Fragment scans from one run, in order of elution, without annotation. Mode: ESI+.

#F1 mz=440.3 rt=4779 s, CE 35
184.0;32
299.3;625
361.7;30
369.3;52
370.3;35
385.6;47
397.5;37
422.3;1000
423.4;44

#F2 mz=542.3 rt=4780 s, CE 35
184.0;186
507.3;51
523.5;56
524.4;1000
525.5;37

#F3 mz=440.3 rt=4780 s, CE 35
195.1;34
299.3;415
378.9;68
409.5;52
422.2;1000

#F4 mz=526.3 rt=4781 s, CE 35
215.9;31
229.1;55
280.0;43
283.3;104
311.6;64
334.5;31
385.3;407
433.3;56
440.5;227
452.5;69
465.2;61
490.4;79
508.3;1000

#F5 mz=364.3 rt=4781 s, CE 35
118.1;131
119.2;228
153.0;68
154.8;340
164.9;93
182.3;172
183.2;103
203.1;222
204.2;101
219.1;81
247.4;100
291.5;109
304.9;109
320.0;202
346.1;1000
347.1;320
354.8;134
355.6;85

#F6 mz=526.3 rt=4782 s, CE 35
173.0;42
189.3;55
203.0;49
343.1;72
385.4;672
465.5;41
473.0;44
477.7;35
479.4;34
481.8;48
490.3;67
494.7;54
507.2;40
508.3;1000

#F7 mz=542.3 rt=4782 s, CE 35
184.2;154
278.0;69
360.7;32
524.4;1000

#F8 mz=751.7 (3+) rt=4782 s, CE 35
991.1;811
1093.5;89
1763.5;388
1775.6;616
1793.5;95
1880.8;134
1892.2;118
1925.9;736
1928.5;225
1934.5;245
1939.7;244
1942.6;345
1956.0;263
1959.5;1000
1968.1;108
1971.0;169
1978.9;420
1983.3;142
1984.3;105
1991.4;121
1992.7;161
1995.6;702

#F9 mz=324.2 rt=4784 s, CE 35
268.1;1000

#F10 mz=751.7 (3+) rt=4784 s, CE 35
991.2;192
1826.0;70
1856.5;115
1888.6;97
1915.0;113
1923.4;67
1937.5;247
1939.5;61
1949.6;82
1956.1;41
1957.4;126
1963.6;49
1964.5;55
1968.7;57
1969.9;97
1978.2;43
1987.2;124
1989.6;49
1990.8;71
1993.6;202
1995.0;198
1997.1;1000

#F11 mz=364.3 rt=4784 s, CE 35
123.1;129
150.9;94
155.1;208
166.1;87
188.4;122
191.2;61
202.2;128
203.1;62
237.0;82
251.3;167
276.1;77
287.3;280
305.3;111
308.2;82
318.3;102
319.3;190
325.6;67
328.2;72
328.9;64
346.4;1000
347.3;143
354.7;213

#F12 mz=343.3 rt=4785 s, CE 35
297.4;30
325.3;1000

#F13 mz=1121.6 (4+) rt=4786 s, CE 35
1794.6;129
1851.5;76
1891.7;63
1938.5;301
1939.7;141
1941.1;85
1951.2;158
1953.9;116
1957.6;95
1960.0;1000
1962.5;75
1963.5;63
1965.6;76
1969.0;88
1971.2;83
1972.3;66
1974.5;250
1979.6;389
1982.1;114
1991.3;394
1993.0;394
1994.6;452

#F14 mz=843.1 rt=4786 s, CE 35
358.4;54
367.2;56
449.2;136
457.1;103
498.5;333
543.3;73
545.5;281
587.6;483
603.5;338
644.6;136
681.4;1000
682.0;445
697.9;250
749.2;116
756.7;164
770.1;248
786.8;106
824.5;297
829.5;255

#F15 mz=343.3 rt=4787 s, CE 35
325.3;1000

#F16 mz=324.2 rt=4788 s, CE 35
212.1;42
268.1;1000

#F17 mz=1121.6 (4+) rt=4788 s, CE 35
1248.0;189
1348.4;126
1418.3;85
1873.3;86
1896.4;849
1935.7;90
1939.2;290
1947.9;116
1958.1;194
1961.7;870
1965.5;104
1971.3;504
1972.8;89
1974.0;232
1975.3;125
1977.5;474
1983.9;248
1986.3;1000
1988.2;393
1990.4;197
1996.0;101
1998.3;123

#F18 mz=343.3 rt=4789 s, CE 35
307.2;32
325.2;1000

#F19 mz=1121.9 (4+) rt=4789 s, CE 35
990.1;101
1247.6;121
1910.5;130
1929.8;102
1944.0;162
1948.4;101
1955.8;214
1966.3;236
1967.6;1000
1972.9;324
1973.7;188
1975.2;129
1975.8;247
1977.6;601
1978.8;120
1982.1;141
1984.3;309
1987.1;229
1988.7;302
1989.7;314
1990.6;479
1999.7;440

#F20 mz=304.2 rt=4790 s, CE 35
103.9;65
133.0;52
149.9;787
256.2;419
258.0;278
286.0;1000
287.0;36

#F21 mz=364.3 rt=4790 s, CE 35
123.0;264
137.9;156
177.1;167
195.2;488
209.0;153
211.0;177
226.5;343
237.1;163
239.3;276
249.1;482
251.4;261
258.0;179
265.3;204
267.4;256
271.2;694
277.2;537
316.3;270
320.5;557
323.4;211
328.9;434
346.2;1000
347.3;929

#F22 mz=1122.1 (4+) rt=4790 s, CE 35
1247.9;141
1348.3;135
1882.9;80
1885.6;174
1903.1;130
1937.7;83
1942.4;155
1951.6;89
1956.9;66
1959.6;299
1965.3;137
1968.2;123
1971.1;98
1971.9;88
1975.8;1000
1979.6;108
1980.9;161
1985.7;74
1988.9;545
1992.3;101
1993.0;75
1997.9;113

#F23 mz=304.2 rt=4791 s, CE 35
104.0;34
132.9;92
150.0;555
256.2;537
257.9;259
286.1;1000

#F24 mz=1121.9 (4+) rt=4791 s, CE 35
1855.7;107
1902.2;194
1917.6;250
1932.0;137
1936.7;176
1947.9;121
1949.5;100
1953.2;174
1956.9;171
1967.4;139
1980.7;143
1982.1;236
1982.8;263
1984.7;103
1986.0;675
1988.4;410
1989.5;1000
1991.9;550
1995.8;586
1997.4;286
1998.2;113
2000.0;181

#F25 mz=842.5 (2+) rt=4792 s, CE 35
410.8;74
451.4;180
467.5;236
545.5;74
588.5;103
597.3;44
655.7;66
681.6;1000
725.6;54
728.1;63
809.5;94
824.9;64
825.8;96
941.8;483
1121.3;143
1276.1;78
1393.9;66
1394.7;61
1411.4;160
1412.0;82
1484.3;47
1569.6;75

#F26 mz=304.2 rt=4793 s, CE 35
133.1;59
150.0;612
256.3;559
258.0;185
286.1;1000
286.9;54

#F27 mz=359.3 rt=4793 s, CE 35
173.1;128
196.9;53
203.2;58
211.0;44
251.3;161
265.5;240
284.2;42
303.2;66
341.3;1000
349.9;53

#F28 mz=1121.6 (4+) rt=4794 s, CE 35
1064.4;131
1247.8;137
1348.5;126
1848.0;128
1862.0;115
1887.8;146
1898.9;124
1917.9;660
1927.5;360
1929.5;300
1939.3;225
1974.6;265
1978.2;395
1981.4;1000
1982.8;169
1983.9;285
1988.1;313
1988.8;258
1990.6;247
1991.4;355
1995.2;302
1995.9;235

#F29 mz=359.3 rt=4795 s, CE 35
212.9;31
233.2;45
251.3;174
265.2;65
285.1;53
315.2;30
323.2;41
341.4;1000
343.0;49
349.9;35

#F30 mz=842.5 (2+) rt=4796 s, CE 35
434.3;52
467.3;73
473.8;45
561.5;89
587.6;305
603.5;120
624.5;47
653.3;73
672.5;57
675.8;53
681.5;1000
688.8;66
697.3;73
698.0;87
776.3;62
804.6;60
901.6;47
1089.9;107
1121.5;97
1123.6;72
1393.7;105
1394.5;76

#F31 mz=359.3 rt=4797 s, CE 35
250.9;124
251.6;41
265.1;142
305.1;50
313.2;31
323.4;64
341.2;1000
342.6;62

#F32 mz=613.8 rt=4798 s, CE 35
237.2;267
279.4;178
288.3;182
307.5;327
330.0;207
351.4;499
371.4;112
487.9;125
494.4;666
524.7;323
552.6;390
553.2;285
554.8;130
557.7;312
570.1;556
578.7;190
596.5;1000
597.2;481

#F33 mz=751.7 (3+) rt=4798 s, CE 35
991.0;892
991.7;401
1913.3;131
1923.0;599
1931.8;184
1945.2;121
1947.4;1000
1954.2;631
1958.7;596
1960.9;140
1966.9;169
1970.0;134
1979.3;322
1981.4;294
1982.4;144
1986.5;134
1989.2;163
1994.6;207
1996.1;241
1997.5;295
1998.9;839
1999.8;148

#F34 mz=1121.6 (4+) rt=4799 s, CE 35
1724.6;61
1864.9;53
1888.0;101
1906.7;103
1928.2;85
1933.7;189
1938.4;87
1945.1;186
1947.3;109
1949.2;89
1951.0;1000
1960.1;67
1967.1;323
1968.4;193
1976.2;48
1980.1;120
1981.4;230
1984.9;326
1985.7;70
1986.9;136
1995.5;76
1997.5;56

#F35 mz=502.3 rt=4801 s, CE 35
288.4;46
362.2;604
442.4;65
458.9;40
464.6;84
484.1;94
485.3;1000
488.6;37
494.0;48

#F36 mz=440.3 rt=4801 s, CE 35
250.3;54
280.4;47
299.2;207
324.2;73
350.2;72
353.4;36
379.0;60
391.0;56
393.5;44
395.5;52
396.8;35
412.0;32
421.2;42
422.3;1000

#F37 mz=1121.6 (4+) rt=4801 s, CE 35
1889.9;136
1918.2;262
1919.9;107
1922.9;118
1927.2;224
1929.0;188
1934.9;215
1947.2;151
1949.0;140
1961.3;104
1962.3;231
1968.2;298
1975.1;740
1978.3;215
1980.0;491
1981.3;266
1984.3;140
1990.8;508
1992.7;1000
1997.1;409
1998.5;118
1999.8;321

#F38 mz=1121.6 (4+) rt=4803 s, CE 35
1862.6;121
1888.8;307
1902.6;95
1906.4;528
1914.6;236
1916.0;131
1922.3;286
1923.1;98
1928.8;138
1935.9;281
1939.1;330
1942.8;161
1949.4;484
1960.0;94
1960.7;165
1973.4;354
1974.7;316
1975.7;295
1985.8;463
1991.5;162
1995.5;378
1998.4;1000

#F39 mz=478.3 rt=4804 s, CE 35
337.3;1000
460.2;85

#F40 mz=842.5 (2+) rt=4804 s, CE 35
358.1;170
590.7;442
603.3;526
639.1;193
672.5;878
681.7;1000
688.6;225
698.0;794
786.2;240
828.2;149
1089.7;246
1121.6;167
1123.6;231
1199.3;246
1394.8;232
1395.9;229
1499.9;95
1565.5;70
1683.2;179

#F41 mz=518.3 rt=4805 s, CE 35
147.8;71
184.0;207
223.4;30
272.2;30
332.4;81
369.1;31
387.1;69
446.3;44
447.7;50
476.5;83
500.4;1000
501.9;294

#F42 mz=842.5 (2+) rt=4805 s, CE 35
381.4;124
468.4;91
470.3;101
492.9;96
566.5;131
575.1;126
587.4;381
603.7;339
672.7;122
681.4;1000
688.7;220
697.4;134
702.0;90
748.3;223
792.2;124
823.9;138
919.2;265
1002.4;218
1089.6;627
1123.3;109
1393.6;347
1412.0;93

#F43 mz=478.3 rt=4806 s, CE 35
337.3;1000
460.3;82

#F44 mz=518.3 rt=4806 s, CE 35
184.0;181
230.9;40
246.7;35
332.4;101
355.4;50
372.2;51
383.5;82
397.4;41
464.3;99
476.8;64
482.5;64
500.4;1000

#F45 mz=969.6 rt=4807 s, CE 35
460.7;637
728.6;144
829.4;415
866.7;422
872.6;1000
905.9;420
909.1;943
941.2;776
952.4;440

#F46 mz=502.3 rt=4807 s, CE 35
271.4;44
355.4;74
361.4;106
362.6;253
363.3;326
383.3;45
442.4;64
443.4;181
474.0;81
485.2;521
486.3;1000
487.3;56

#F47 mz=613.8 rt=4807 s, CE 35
221.2;152
231.0;55
311.4;40
337.3;252
346.4;103
355.6;167
357.1;174
369.2;80
383.3;208
387.2;188
499.2;80
523.1;84
527.5;75
535.3;197
577.3;312
595.6;626
596.4;1000

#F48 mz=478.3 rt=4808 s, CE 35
337.3;1000
460.2;69

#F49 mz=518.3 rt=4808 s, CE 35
184.1;142
285.1;39
332.4;31
387.5;37
400.9;42
415.3;38
472.2;37
499.5;94
500.4;1000

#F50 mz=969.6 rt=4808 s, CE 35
309.8;1000
618.3;479
913.1;583
921.1;439

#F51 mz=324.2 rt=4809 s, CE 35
268.2;1000

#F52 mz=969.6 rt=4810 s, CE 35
468.4;413
475.1;139
528.3;292
581.4;131
601.5;266
626.5;231
637.3;200
649.7;444
717.3;633
759.2;123
785.0;765
802.6;487
869.3;415
872.2;430
874.0;685
906.6;200
933.3;1000
951.4;576

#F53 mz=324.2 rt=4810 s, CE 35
212.1;35
268.2;1000

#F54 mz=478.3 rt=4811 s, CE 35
337.3;307
338.4;1000
421.5;33
461.2;112

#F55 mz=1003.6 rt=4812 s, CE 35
456.0;192
484.5;133
706.9;322
755.8;133
846.6;396
866.6;236
969.9;664
985.8;1000

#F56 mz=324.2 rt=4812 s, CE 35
212.1;38
268.2;1000

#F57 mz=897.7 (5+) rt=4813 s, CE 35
868.3;123
874.0;126
1064.0;121
1824.9;102
1850.8;137
1909.2;102
1915.9;105
1935.7;375
1940.2;181
1943.1;1000
1949.1;296
1957.2;293
1961.3;78
1967.0;86
1969.5;206
1973.6;101
1984.8;110
1988.5;339
1991.4;467
1997.9;353
1998.7;227
1999.6;80

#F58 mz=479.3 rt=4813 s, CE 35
337.3;137
338.3;1000
460.8;96
461.4;123

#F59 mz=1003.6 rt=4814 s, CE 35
502.3;292
566.2;829
756.7;755
762.7;442
777.5;1000
818.3;459
825.6;698
837.8;449
878.0;337
966.9;229
981.3;407
1002.0;231

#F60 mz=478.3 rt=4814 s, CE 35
337.2;201
338.3;1000
461.4;111

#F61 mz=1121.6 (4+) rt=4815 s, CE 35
1610.2;91
1881.0;81
1890.6;98
1907.1;106
1908.8;145
1926.2;111
1936.6;88
1937.4;178
1947.0;122
1950.2;262
1961.9;392
1969.8;108
1971.7;112
1973.9;88
1983.3;852
1988.2;258
1990.8;425
1993.0;262
1995.4;1000
1997.7;408
1998.3;895
1999.9;165

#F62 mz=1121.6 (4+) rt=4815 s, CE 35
937.6;124
990.1;160
1073.9;145
1247.9;182
1266.9;167
1348.4;471
1891.0;376
1904.9;1000
1914.1;992
1943.2;460
1960.1;306
1962.2;314
1970.3;605
1972.5;248
1976.0;147
1979.5;155
1981.0;454
1981.8;745
1992.1;126
1994.5;145
1999.0;220
1999.9;151

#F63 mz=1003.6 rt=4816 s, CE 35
501.9;215
862.2;1000
985.1;326

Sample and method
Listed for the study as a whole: food metagenome, blank sample
Mass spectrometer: LTQ-FT (Thermo Fisher Scientific)
Sample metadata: food: Cheese (Parmesan); organism: food metagenome
Data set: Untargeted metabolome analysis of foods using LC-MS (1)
